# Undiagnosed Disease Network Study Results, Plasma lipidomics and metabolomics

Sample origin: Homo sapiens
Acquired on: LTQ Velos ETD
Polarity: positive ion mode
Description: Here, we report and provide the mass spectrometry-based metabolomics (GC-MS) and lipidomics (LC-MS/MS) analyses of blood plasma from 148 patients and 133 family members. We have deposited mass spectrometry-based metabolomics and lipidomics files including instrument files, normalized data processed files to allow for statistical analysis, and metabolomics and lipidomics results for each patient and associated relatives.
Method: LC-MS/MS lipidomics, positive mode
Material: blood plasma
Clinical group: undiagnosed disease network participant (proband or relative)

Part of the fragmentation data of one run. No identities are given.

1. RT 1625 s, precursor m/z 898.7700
881.6862|100
576.4716|81
577.4597|70
575.5020|32
625.4767|19
880.7682|18
624.4705|15
601.4773|13
600.4623|12
863.6911|10
599.4563|9
578.4808|7
579.5193|6
598.4097|5
603.4636|5
287.1436|4
623.4474|4

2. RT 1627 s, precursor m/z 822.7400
549.4725|100
523.4813|92
577.5215|78
524.4858|78
522.4974|75
525.4714|74
548.4845|72
576.5500|62
551.4928|55
550.4920|50
805.7311|38
521.5046|22
547.5126|20
605.5273|17
579.5044|15
575.4930|14
604.5443|12
578.5273|10
787.8002|5

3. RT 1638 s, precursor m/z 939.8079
939.8049|100
921.8035|43
922.7167|24
879.7803|13
920.7473|11
880.7098|5
616.5568|4
903.7617|4
591.5673|4
878.7513|4
659.6406|4
865.6442|4
589.7283|4
851.6023|3
617.4249|3
592.6399|3
299.2347|3
638.5069|3
909.6407|3
639.4773|3
809.5194|3
881.7148|3
622.2576|3
650.2378|2
656.4744|2
642.8129|2
618.4182|2
641.7864|2
661.7358|2
861.9141|2
904.7664|2
652.5312|2
795.7510|2
503.4918|2
640.6112|2
576.4935|2

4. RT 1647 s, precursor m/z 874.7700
857.7643|100
577.5405|41
578.5513|35
579.5367|34
601.5309|32
575.5189|26
600.5345|24
576.5469|23
574.5167|15
839.7679|15
603.5095|9
856.8994|8
602.5563|7
573.5098|7
599.5181|6
551.5458|5
550.5113|4
605.5641|4

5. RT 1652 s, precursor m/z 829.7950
570.5752|100
523.5256|56
571.3394|48
524.4222|18
812.7395|6

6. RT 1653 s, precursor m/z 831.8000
572.5497|100
571.5975|87
524.4952|36
525.4957|34
570.6036|25
523.5027|13
814.8000|9

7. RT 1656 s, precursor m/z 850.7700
551.4528|100
550.4788|97
577.4694|77
576.5134|62
579.4785|41
578.4808|35
833.6386|32
549.4348|30
605.5100|27
604.5123|19
575.4933|17
552.4775|7
553.4642|7
603.5380|5

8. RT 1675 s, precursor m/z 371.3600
244.1834|100
245.1803|77
260.2198|70
162.0858|69
289.2601|63
258.1821|57
261.2161|53
234.1982|53
259.1930|52
190.1093|48
288.2155|47
204.1129|47
135.0730|46
275.2526|46
216.1964|45
274.2561|45
136.0677|44
161.0510|44
235.2028|42
176.1438|37
243.1830|37
147.1109|36
217.1566|35
163.0812|35
149.0851|34
148.0472|34
287.3371|33
150.1113|32
230.1892|32
191.1226|29
203.1189|27
233.1829|27
220.1811|26
314.3452|24
175.1871|24
231.1506|23

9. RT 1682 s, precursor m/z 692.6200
370.2737|100
371.3310|46
369.3062|38
675.5370|29
674.5894|16
325.0344|8

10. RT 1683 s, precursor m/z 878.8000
578.5342|100
579.5003|98
605.5137|60
604.5238|55
577.6164|35
861.7556|20
603.5522|15
860.9899|4

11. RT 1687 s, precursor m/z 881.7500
599.4719|100
625.4863|77
577.4948|14
603.5208|10
600.4534|7
597.4887|7
580.5134|5
626.4662|5
579.5246|5
601.4819|4
581.5084|4

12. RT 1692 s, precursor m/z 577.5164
577.5095|100
265.2509|84
239.1630|37
313.2621|27
247.1913|24
321.3783|14
135.0359|9
503.5122|9
137.0741|7
149.0652|7
151.0616|7
221.2064|6
123.0198|5
165.1925|5
163.1172|4
121.0898|4

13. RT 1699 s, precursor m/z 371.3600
244.1711|100
260.2099|73
258.2139|58
288.2449|56
274.2255|52
259.2203|48
243.1779|47
216.1470|47
245.1901|44
234.1872|43
161.0622|42
162.0583|41
230.1637|40
204.0948|38
190.1704|34
147.0166|34
135.0022|33
261.1956|32
176.1056|29
136.0379|29
189.1125|28
148.0586|28
149.0604|27
215.2423|27
289.2486|26
205.1566|26
275.2729|26
203.1137|25
206.1294|23
314.2850|23
150.0793|22
175.0883|22
163.0964|21
287.1790|21
219.2000|21
217.2116|21

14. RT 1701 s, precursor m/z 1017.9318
369.2939|100
649.6332|54
647.5406|25
493.4276|8
565.5447|6

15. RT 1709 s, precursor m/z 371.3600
244.1855|100
260.2326|65
245.2074|55
234.2149|53
288.2414|46
274.2694|45
190.1474|44
148.0530|42
258.2354|42
289.2661|40
261.2272|39
162.0785|38
259.2338|38
161.0912|36
204.1460|36
243.2271|35
216.1913|35
230.1788|34
149.0853|33
136.0380|33
176.1031|31
135.0519|31
147.0356|30
235.1809|29
205.1414|29
275.2387|28
203.1341|27
217.2489|27
163.1176|25
248.3141|25
189.1362|25
220.2007|23
233.1955|23
175.1481|22
246.2332|22
287.2740|22

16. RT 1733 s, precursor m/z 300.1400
282.2332|100
283.0917|54
168.1750|17
243.0520|17
183.9506|12
211.0705|11
176.2183|11
240.1268|11
241.0217|11
265.0808|10
172.1490|10
272.2115|8
222.2663|6
150.1617|6
98.0740|6
258.0146|6
153.1254|6
116.0960|6
264.1633|6
186.1616|6
136.0532|5
192.0605|5

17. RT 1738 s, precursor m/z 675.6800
306.1700|100
305.1628|81
307.1585|29
370.3109|7
369.2407|6
371.3495|6
657.6104|6

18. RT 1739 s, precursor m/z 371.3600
244.1878|100
260.2080|69
258.1882|66
288.2169|60
274.2034|54
162.0625|52
245.2055|51
259.2000|50
204.1176|48
216.1118|47
230.1498|47
289.2575|45
234.2411|45
190.1249|42
261.2570|39
243.1892|37
147.0791|36
161.0555|36
136.0757|34
149.0386|34
275.2231|33
148.0685|32
176.0746|32
135.0639|32
189.0790|31
163.1516|29
203.1427|29
205.1539|28
215.1286|27
202.0835|27
220.1742|27
235.2024|26
150.0237|25
314.2601|24
233.1819|24
248.2267|23

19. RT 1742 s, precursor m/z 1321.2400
1263.4318|100
1303.1743|81
1242.5482|47
1260.3911|44
1189.1158|37
1233.3505|37
1190.1863|32
1312.9259|32
1262.1537|31
1304.1505|27
1205.3560|26
1109.9064|25
1302.4506|23
1247.2745|21
1251.4000|21
1261.3763|20
861.2650|20
1234.7837|19
457.2682|15
952.6748|15
683.6680|14
771.8181|14
1135.0959|13
770.4937|13
1245.3770|12
1282.8585|11
1248.7632|11
1292.5977|10
310.2038|10
1026.0541|9
1315.4612|9
1061.2144|9
542.5088|8
1286.4786|5

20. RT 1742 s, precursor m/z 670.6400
303.1396|100
370.2568|17
371.3102|12
369.3172|12
652.5864|7
555.3671|7
653.4637|5
301.1564|4

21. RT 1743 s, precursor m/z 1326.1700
1265.7288|100
1202.3926|84
1279.0150|40
1070.8058|28
1221.1912|28
1281.9019|27
674.6647|26
1222.3647|26
1128.3772|26
654.9831|24
1307.2844|24
825.6921|22
787.7435|19
1308.6105|17
1147.5480|16
675.4719|16
673.3690|12
1250.0277|12
1266.8256|12
1296.0140|10
1135.9252|10
1124.0924|8
699.1918|8

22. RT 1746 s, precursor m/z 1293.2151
1275.1124|100
1041.7839|75
1233.1050|39
1039.6923|29
1246.5914|20
789.3527|19
1257.4109|19
1059.8530|15
1240.0442|14
1219.2256|13
1109.8054|13
1011.5547|11
1276.1527|10
899.1524|9
1099.6279|9
1231.1307|9
1274.1721|9
868.5892|8
1083.9313|8
1264.0647|8
787.0634|7
1040.5271|7
1191.7285|7
952.9296|7
1177.2902|7
1154.8577|7
879.7842|7
1189.4641|7
1081.7240|6
1250.9001|6
947.2674|6
1204.0806|6
1085.1230|6
1107.7098|6
1238.3484|6
872.1048|6

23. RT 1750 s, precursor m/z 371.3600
244.2324|100
259.2410|79
289.3325|79
245.2123|74
162.0876|74
258.2923|73
234.2533|62
288.3029|62
260.2649|60
136.0669|58
190.1439|57
148.0987|57
235.2698|56
275.2506|53
274.3144|51
230.2689|50
135.0372|49
146.9989|44
161.1031|43
216.2147|43
163.1705|41
176.1714|41
243.2826|40
150.0173|40
204.1783|39
149.0815|38
205.1930|37
217.2101|33
191.1967|33
246.2265|32
219.2648|29
233.2705|28
189.1178|28
177.1285|26
273.3366|25
220.2591|25

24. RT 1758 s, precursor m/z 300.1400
283.2983|100
282.2738|47
240.0826|32
167.9951|22
132.0434|22
258.1978|21
98.0829|18
200.0904|16
209.9449|15
194.1600|12
195.1152|11
243.2839|11
222.2068|9
212.2329|9
245.1908|6
123.1079|6
186.2028|5
264.2713|5
156.9283|5

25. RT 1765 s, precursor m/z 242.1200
182.0085|100
224.2158|64
225.1969|37
169.0572|27
183.1120|21
223.1523|18
200.1448|10
195.1957|9
98.0380|7
121.1050|6
81.0128|6
199.1443|6
212.0831|6
184.1352|5
196.2032|5
128.1371|5
123.1560|5
208.1627|5
136.9116|4

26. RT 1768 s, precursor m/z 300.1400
282.1220|100
283.2494|84
244.8421|31
170.0236|28
114.0934|27
226.1886|24
207.2372|22
152.1909|19
265.2634|19
177.1854|19
227.1819|17
247.0796|15
239.0595|10
258.8528|10
271.0952|9
266.1526|7
171.0010|6
168.0831|6
211.0256|5
107.1164|4

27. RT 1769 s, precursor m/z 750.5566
732.6060|100
626.6725|35
731.7249|34
714.4734|31
692.3640|31
690.6328|28
715.5421|24
636.5875|21
652.5518|20
687.3893|20
614.2412|20
665.5990|19
676.7783|19
707.4340|19
664.6387|18
691.4797|18
716.5234|17
663.4953|16
733.6593|16
724.6567|16
390.3800|14
562.5146|14
416.3128|14
689.9205|13
372.1096|13
742.1732|12
657.2128|12
496.8757|12
468.5607|11
591.8740|11
381.4195|11
662.4462|11
547.3322|11
704.6429|11
580.1507|11
674.8678|11

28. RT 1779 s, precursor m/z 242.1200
182.0198|100
225.1680|53
224.0717|52
199.9055|25
169.0344|24
196.1608|20
222.9860|17
181.1708|16
183.0170|16
206.0521|11
98.1259|11
141.9756|9
211.2155|8
138.0675|8
100.1289|7
153.1401|7
168.0573|7
207.1880|5
148.9981|5
185.0253|5
210.1233|5
109.0875|4

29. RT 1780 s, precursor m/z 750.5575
732.4797|100
692.3506|71
714.5253|35
614.2673|34
665.2968|28
733.5484|26
690.5052|25
704.4297|22
676.6193|17
707.5584|16
715.6415|16
476.3676|15
663.4617|14
626.6669|14
742.0141|14
509.2584|13
550.5348|12
381.3679|12
382.2930|12
506.3713|11
414.2787|11
620.4570|11
615.1620|10
501.9422|10
666.2829|10
631.5308|9
652.7009|9
321.2439|9
664.2661|9
609.6047|9
712.6234|9
458.4186|8
266.0771|8
371.2059|8
625.5309|8
591.1045|8

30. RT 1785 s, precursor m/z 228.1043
210.1905|100
192.1042|57
211.1490|49
169.9727|49
186.9499|46
186.0827|39
182.1224|28
167.9889|27
169.0800|22
109.0734|10
137.1288|10
152.0939|10
140.0213|9
110.0283|9
123.1488|9
128.0567|8
112.0277|7
171.1821|6
122.0821|6
192.9751|6
115.0535|4

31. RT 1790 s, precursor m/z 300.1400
283.0545|100
152.0279|56
237.0294|37
254.1765|37
225.8618|28
239.9827|24
205.8569|22
114.0782|19
169.0715|18
265.0993|17
127.9668|12
185.9082|11
241.0677|9
267.1934|7
225.1426|7
265.9791|7
239.0363|6
137.9674|6
211.9932|6
271.7043|5

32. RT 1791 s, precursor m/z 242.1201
182.0459|100
224.1496|58
225.1624|35
200.1865|11
98.0957|10
196.1854|10
169.1961|9
183.1678|9
214.1840|9
184.1810|8
223.2746|7
206.1573|7
199.1613|6
207.2204|5
205.2024|5
169.9511|4

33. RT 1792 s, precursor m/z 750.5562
732.5550|100
690.2709|99
692.2986|74
733.4784|68
663.4135|60
665.1795|59
626.4848|43
614.1978|35
731.7152|35
691.3456|30
704.5933|24
604.3275|23
676.4125|21
714.7549|20
662.6571|20
389.4763|19
617.4559|18
631.6094|18
535.0335|18
706.3194|16
494.3881|16
436.1379|16
636.4012|16
620.3968|15
652.6412|15
205.0981|14
372.1491|14
450.9572|14
707.1290|14
541.0770|14
547.3923|14
366.2357|13
381.2293|13
713.6833|13
351.1371|13
661.5206|13

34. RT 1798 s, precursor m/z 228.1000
210.2485|100
192.2179|42
170.0841|42
211.1882|40
182.1074|39
168.1516|37
187.0948|27
186.2411|26
140.1040|18
169.1852|12
139.0858|9
200.2518|9
150.1112|7
165.1219|6
136.1253|6
114.0816|6
204.9200|5
100.0253|5
154.1539|4
212.1175|4
150.9860|4

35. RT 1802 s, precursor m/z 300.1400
283.1363|100
282.2314|69
240.1215|58
245.0717|39
197.1003|34
264.2201|31
212.1312|27
83.0250|21
252.2251|21
173.1625|21
223.1013|18
100.0891|17
258.1719|16
188.9234|12
254.2965|11
265.1032|10
281.2645|10
178.1404|10
248.2770|9
132.0761|7
250.1827|7
111.0284|7
210.2695|6
98.0131|5
118.9276|5
169.0943|4

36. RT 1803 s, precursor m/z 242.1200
181.9359|100
224.0940|78
225.0116|30
199.8712|18
223.1143|13
98.0270|13
182.9801|11
169.2163|11
196.0858|9
184.0784|6
165.0276|6
194.8755|5
170.1411|5
214.1162|5

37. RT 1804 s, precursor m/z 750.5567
750.5609|100
732.5988|45
690.5002|33
692.4150|32
626.4954|25
665.5840|25
663.3162|22
733.5569|20
664.9043|17
706.0903|12
691.2619|12
741.6977|11
666.3895|11
731.7834|10
506.3978|9
620.4194|9
619.7567|9
383.2588|9
614.3646|8
652.5827|8
726.7595|8
688.5800|7
689.5827|7
603.4928|7
575.4982|7
251.0324|7
359.0904|6
561.3452|6
468.2512|6
197.2509|5
615.1752|5
528.0444|5
646.5288|5
704.2238|5
676.4302|5
416.1948|5

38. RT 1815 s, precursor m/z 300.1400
282.3102|100
240.1916|40
198.1737|39
283.2257|39
215.0290|27
242.8172|21
265.1457|19
152.1708|16
98.0360|12
272.2720|9
166.1819|7
258.1822|7
241.1950|4

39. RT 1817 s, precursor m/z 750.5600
732.5027|100
692.4418|81
665.3636|57
691.2536|55
733.6803|49
731.6835|49
626.5685|47
663.3627|46
690.4490|34
715.6069|33
662.5057|24
614.1763|22
646.3745|21
705.6118|20
618.3551|18
664.5725|18
575.5602|17
714.2803|17
702.2838|16
636.1494|16
717.5839|15
652.8528|15
381.1871|15
504.3046|15
588.2926|15
707.8464|15
622.4691|15
687.5815|15
594.4462|14
563.9993|14
632.4249|13
676.4833|13
666.2399|13
522.2325|12
673.3376|12
716.3566|12

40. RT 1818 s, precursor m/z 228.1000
210.0650|100
192.2054|51
211.0452|50
168.1169|41
170.0397|36
182.1131|30
186.9995|28
169.0361|24
186.0695|17
193.1126|17
172.1561|16
183.0246|13
185.1971|13
166.0865|12
139.0561|12
124.0808|11
123.0034|11
175.0226|10
154.0274|9
200.0416|7
155.0144|7
204.8345|6
171.0376|6
110.0374|5
152.9909|5
165.1533|4
142.1808|4
88.0668|4
85.1074|4
112.0448|4
